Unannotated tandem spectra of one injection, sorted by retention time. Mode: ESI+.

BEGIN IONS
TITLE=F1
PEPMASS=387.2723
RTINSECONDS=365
205.1297 100
178.1184 19
206.1327 12
120.0789 11
197.1267 6
166.0822 3
179.1195 2
END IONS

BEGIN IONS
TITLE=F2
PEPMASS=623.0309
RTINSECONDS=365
623.0297 100
540.0047 97
477.9882 42
558.0149 33
475.9913 24
393.9693 23
455.9871 18
413.9738 15
415.9693 14
541.0065 14
331.9524 10
351.9602 8
457.9810 6
289.9414 6
478.9896 6
333.9468 5
269.9359 5
287.9492 4
END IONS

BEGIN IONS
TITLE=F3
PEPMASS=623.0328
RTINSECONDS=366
540.0089 100
623.0346 94
477.9893 38
558.0165 31
475.9923 25
393.9726 24
455.9918 20
413.9763 17
415.9734 13
331.9552 13
541.0128 11
289.9473 8
457.9919 8
351.9650 7
373.9659 6
478.9896 6
395.9669 5
353.9618 5
END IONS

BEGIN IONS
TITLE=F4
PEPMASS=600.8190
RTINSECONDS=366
383.2210 100
229.1535 89
275.1085 74
211.1412 62
183.1466 57
247.1151 52
326.1997 47
245.1297 35
384.2248 27
217.1334 26
411.2115 24
360.1844 22
286.1698 21
263.1314 20
230.1089 20
312.1543 18
248.1211 17
136.0708 15
END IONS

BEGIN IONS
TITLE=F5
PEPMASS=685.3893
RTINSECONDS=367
685.3853 100
572.2991 34
229.1534 14
573.3041 9
459.2160 8
183.1486 6
526.2934 6
244.1301 5
527.3003 4
574.3135 4
217.1283 2
460.2230 2
245.1155 2
230.1142 2
320.1554 2
244.1032 2
227.0986 2
284.1268 2
END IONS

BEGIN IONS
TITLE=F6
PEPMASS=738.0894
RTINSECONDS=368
344.1818 100
583.3245 47
226.1535 43
254.1527 32
229.1575 27
227.0990 25
584.3322 18
199.1075 17
455.2619 17
245.1241 15
345.1692 15
638.3518 15
342.1712 15
472.2857 14
344.2494 14
486.2708 13
391.2331 11
326.1590 10
END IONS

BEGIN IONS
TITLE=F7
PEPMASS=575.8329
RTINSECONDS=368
227.1044 100
344.1785 80
197.1652 74
199.1096 69
342.1812 60
225.1612 49
455.2521 46
245.1234 27
229.1518 24
427.2660 23
228.1098 20
229.1231 20
472.3109 20
195.1184 19
555.3377 19
326.1966 18
345.1873 18
98.0973 16
END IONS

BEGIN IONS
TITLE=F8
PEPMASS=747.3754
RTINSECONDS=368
233.1302 100
261.1251 42
376.1887 20
169.1343 19
229.1562 19
234.1317 12
372.1895 8
469.2645 8
469.2314 8
262.1280 8
279.1291 8
116.0725 6
245.1136 6
226.1552 6
211.1429 6
344.1867 5
230.1523 5
244.1216 5
END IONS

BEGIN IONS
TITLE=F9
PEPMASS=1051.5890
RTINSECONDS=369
583.3217 100
245.1135 94
827.4337 79
584.3314 41
828.4338 38
455.2675 32
225.1581 26
807.4696 18
807.5084 17
342.1874 17
373.1838 13
808.4803 13
456.2702 12
427.2609 11
829.4231 11
355.1632 10
472.2910 9
356.1517 9
END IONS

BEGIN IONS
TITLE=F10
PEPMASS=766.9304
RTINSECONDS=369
508.2834 100
409.2144 91
344.1883 82
583.3317 61
227.1053 35
607.3541 34
381.2169 30
509.2869 28
480.2907 25
584.3320 22
410.2185 20
345.1889 20
310.1443 17
608.3622 16
169.1377 16
455.2764 16
342.1908 14
682.3980 13
END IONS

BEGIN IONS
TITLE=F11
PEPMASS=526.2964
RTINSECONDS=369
245.1189 100
342.1938 30
455.2741 29
197.1684 22
120.0827 19
225.1644 18
427.2838 17
246.1258 13
98.1001 12
217.1329 10
229.1583 9
472.3011 9
195.1234 9
523.2840 8
410.1761 8
524.2833 7
322.2184 7
523.2454 7
END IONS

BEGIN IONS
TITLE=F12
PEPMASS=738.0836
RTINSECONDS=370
344.1840 100
226.1562 56
583.3281 53
227.1038 52
254.1516 42
584.3298 28
638.3518 25
199.1091 24
455.2675 23
229.1526 23
345.1900 20
342.1852 16
230.1207 11
227.1593 11
456.2675 10
245.1263 10
169.1286 10
229.1182 9
END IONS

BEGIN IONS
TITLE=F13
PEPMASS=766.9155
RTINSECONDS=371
344.1818 100
409.2074 81
508.2740 81
583.3200 57
381.2180 29
227.1075 28
607.3392 26
509.2791 26
584.3297 26
169.1349 23
480.2830 22
410.2170 17
310.1476 15
455.2610 15
229.1489 14
345.1791 13
199.1095 13
342.1792 12
END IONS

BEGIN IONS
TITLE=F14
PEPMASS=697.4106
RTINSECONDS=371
473.2751 100
474.2784 30
376.2241 19
245.1340 17
197.1677 16
225.1603 11
217.1340 11
279.1667 10
342.1974 7
120.0832 7
360.1983 7
126.0569 6
377.2285 4
475.2791 4
195.1152 4
229.1431 3
195.0964 3
229.1603 3
END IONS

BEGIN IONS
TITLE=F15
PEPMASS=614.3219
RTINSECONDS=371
261.1392 100
183.1525 40
211.1479 39
289.1315 29
262.1456 17
326.2028 12
229.1546 10
194.0575 9
116.0726 7
386.1841 6
184.1561 5
290.1427 5
212.1394 4
263.1467 4
197.1331 4
166.0671 3
230.1124 3
199.0990 3
END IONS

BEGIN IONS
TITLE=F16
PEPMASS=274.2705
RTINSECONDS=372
256.2581 100
184.0791 41
106.0863 39
168.0911 31
202.0952 30
257.2720 26
170.0648 25
95.0914 18
126.0822 16
231.2535 16
105.0803 15
155.0647 15
158.0943 15
245.0824 15
118.0685 14
134.0677 14
272.1775 14
213.0993 13
END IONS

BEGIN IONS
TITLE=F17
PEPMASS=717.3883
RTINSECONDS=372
245.1118 100
409.2065 41
583.3235 35
508.2758 35
381.2165 18
607.3326 11
169.1344 11
584.3083 11
455.2642 11
509.2780 10
310.1423 10
480.2856 10
342.1773 9
246.1142 9
410.2129 9
555.3230 6
382.2175 6
197.1268 6
END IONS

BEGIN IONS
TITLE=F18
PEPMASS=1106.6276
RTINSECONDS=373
344.1784 100
1102.5519 39
926.5146 38
1102.6152 33
1103.5902 28
926.4182 26
927.4702 22
345.1755 21
1102.4200 19
1103.4601 17
583.3103 17
344.2521 16
345.2045 16
927.4001 13
1102.8228 13
472.2820 12
1101.5577 12
1104.5908 12
END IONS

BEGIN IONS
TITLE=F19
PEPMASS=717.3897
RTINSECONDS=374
245.1154 100
409.2120 43
583.3277 39
508.2780 36
381.2172 22
169.1340 18
310.1424 16
246.1181 14
342.1836 14
455.2634 13
584.3239 13
480.2846 12
509.2885 12
410.2090 10
607.3465 10
229.1547 7
197.1301 6
682.4003 6
END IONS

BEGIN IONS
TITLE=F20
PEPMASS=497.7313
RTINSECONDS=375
116.0714 100
136.0764 48
244.0925 45
359.1199 38
233.1312 37
269.0956 34
248.0877 25
261.1271 23
262.1068 17
331.1241 16
243.1221 14
120.0797 14
341.1098 14
183.1506 13
279.1382 12
391.1687 12
261.1559 11
231.1111 11
END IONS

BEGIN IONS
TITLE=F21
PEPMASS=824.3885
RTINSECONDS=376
229.1576 100
491.1823 58
440.2551 54
562.2191 34
534.2221 25
473.1740 18
212.1061 17
647.3132 16
376.1534 16
441.2605 15
492.1845 15
230.1603 14
563.2269 11
217.0837 11
288.1236 9
535.2309 8
358.1418 8
648.3112 7
END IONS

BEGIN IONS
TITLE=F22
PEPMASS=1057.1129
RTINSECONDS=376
245.1231 100
583.3517 32
827.4743 29
245.0859 20
828.4822 16
246.1257 15
827.3148 15
373.1802 14
584.3529 12
583.2515 12
827.3558 10
828.3747 8
1032.6544 7
355.1676 7
254.1593 6
926.5518 6
148.0617 6
828.3281 5
END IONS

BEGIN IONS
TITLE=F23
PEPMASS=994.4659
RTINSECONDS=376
376.1955 100
261.1276 81
619.2806 80
233.1328 48
591.2790 27
506.1963 26
489.2845 26
994.4716 25
229.1598 23
359.1291 22
377.1962 21
592.2828 20
879.4043 19
478.2111 16
620.2888 15
601.2810 15
116.0677 14
619.2143 14
END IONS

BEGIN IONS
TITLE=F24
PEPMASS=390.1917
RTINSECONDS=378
120.0828 100
197.1310 26
166.0896 24
129.0668 12
198.1338 7
121.0872 7
202.0884 6
152.1105 5
167.0885 4
179.0504 4
184.0815 4
232.1072 4
312.2106 4
216.0850 4
150.0831 3
131.0430 3
230.1469 3
149.0196 3
END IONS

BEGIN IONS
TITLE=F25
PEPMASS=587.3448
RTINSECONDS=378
360.1930 100
473.2778 73
226.1571 57
263.1391 46
133.0886 45
254.1525 36
230.1132 34
217.1372 33
211.1465 33
229.1551 30
177.1119 29
558.0113 29
409.2444 29
361.2011 24
326.2096 23
296.1976 23
474.2895 22
308.1965 21
END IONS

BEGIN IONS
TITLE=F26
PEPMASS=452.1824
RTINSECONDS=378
339.1041 100
251.1408 25
340.1065 18
224.0355 13
196.0386 11
229.1625 10
138.0536 10
242.0501 10
309.1550 9
188.0758 9
353.2277 7
341.1002 7
294.1262 7
339.1653 6
116.0725 6
126.0953 6
201.1225 6
273.0454 6
END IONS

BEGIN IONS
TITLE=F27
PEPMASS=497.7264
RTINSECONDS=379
116.0686 100
136.0750 53
133.0840 29
233.1288 27
120.0788 19
233.1601 19
244.0920 17
154.0924 16
359.1071 16
133.0627 15
261.1107 15
248.1202 14
198.1049 14
177.1052 13
244.1370 12
359.1648 12
262.1481 11
477.1860 11
END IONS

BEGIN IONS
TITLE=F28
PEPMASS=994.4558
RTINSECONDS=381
376.1793 100
261.1195 72
619.2655 70
591.2746 34
994.4550 33
506.1792 32
879.3845 29
233.1287 27
359.1131 23
262.1214 21
620.2655 20
116.0610 19
489.2695 19
377.1955 19
592.2625 18
478.2061 15
574.2509 14
377.1710 14
END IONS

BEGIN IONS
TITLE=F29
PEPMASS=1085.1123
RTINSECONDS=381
344.1718 100
926.4822 36
583.3106 23
927.4822 23
345.1744 23
638.3368 18
848.4341 16
1032.5756 13
1033.5758 9
472.2307 8
584.3101 8
227.0963 7
585.3077 6
639.3416 6
409.2349 6
928.4869 5
519.2718 5
537.2858 5
END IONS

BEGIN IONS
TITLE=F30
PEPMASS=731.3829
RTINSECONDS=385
229.1543 100
245.1125 94
406.1924 46
583.3235 36
437.2002 31
169.1335 28
227.1036 26
384.2106 24
536.2784 22
537.2694 17
212.1044 17
440.2492 16
635.3311 16
344.1812 15
455.2614 14
230.1603 14
584.3328 14
409.2090 14
END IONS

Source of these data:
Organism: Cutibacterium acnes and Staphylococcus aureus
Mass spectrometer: maXis
Study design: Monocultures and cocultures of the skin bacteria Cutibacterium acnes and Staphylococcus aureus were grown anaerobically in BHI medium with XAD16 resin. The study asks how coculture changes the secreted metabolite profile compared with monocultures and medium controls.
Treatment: coculture
Setting: anaerobic
Medium: BHI with XAD16
Method: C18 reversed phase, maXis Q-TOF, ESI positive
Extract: methanol-water (4:1)
Strain: KPA171202 and JE2
Material: culture XAD16 extract
Study: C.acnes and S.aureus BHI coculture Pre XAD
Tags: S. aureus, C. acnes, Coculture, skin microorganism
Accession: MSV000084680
